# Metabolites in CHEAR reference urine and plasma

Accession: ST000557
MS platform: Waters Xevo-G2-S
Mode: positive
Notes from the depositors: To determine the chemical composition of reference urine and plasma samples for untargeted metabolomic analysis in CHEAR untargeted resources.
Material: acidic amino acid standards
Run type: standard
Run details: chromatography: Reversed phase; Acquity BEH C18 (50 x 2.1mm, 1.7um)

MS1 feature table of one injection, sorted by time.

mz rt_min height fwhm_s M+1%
292.034 4.16 3.9e2 10 -
454.113 4.16 3.0e2 4 -
240.046 4.16 2.2e2 8 -
157.088 4.18 7.3e2 8 -
221.023 4.18 6.3e2 13 -
327.971 4.18 5.7e2 9 -
156.082 4.18 4.4e2 10 -
111.018 4.18 4.0e2 13 -
170.098 4.18 3.2e2 11 -
381.058 4.19 9.3e2 12 -
238.042 4.19 4.4e2 4 -
569.054 4.19 4.3e2 14 -
438.041 4.19 3.7e2 8 -
211.120 4.21 3.2e2 9 -
337.105 4.21 2.9e2 9 -
569.043 4.21 2.5e2 11 -
403.030 4.23 9.4e2 8 -
274.999 4.23 3.0e2 11 -
280.088 4.23 2.5e2 6 -
327.965 4.24 3.1e2 18 -
251.050 4.26 5.6e2 9 -
110.026 4.26 3.9e2 21 -
221.017 4.26 3.6e2 7 -
359.092 4.28 9.8e2 8 -
296.019 4.28 9.0e2 10 -
139.987 4.28 7.4e2 18 -
239.059 4.28 7.1e2 8 -
171.100 4.28 5.9e2 13 -
372.063 4.28 5.3e2 14 -
276.048 4.28 4.6e2 5 -
172.117 4.28 3.5e2 10 -
292.030 4.30 7.6e2 7 -
125.977 4.30 7.6e2 7 -
259.015 4.30 4.9e2 19 -
270.014 4.30 3.8e2 10 -
601.002 4.30 3.0e2 12 -
139.018 4.30 2.6e2 8 -
586.038 4.30 2.6e2 12 -
403.037 4.31 1.0e3 7 -
158.955 4.31 7.9e2 7 -
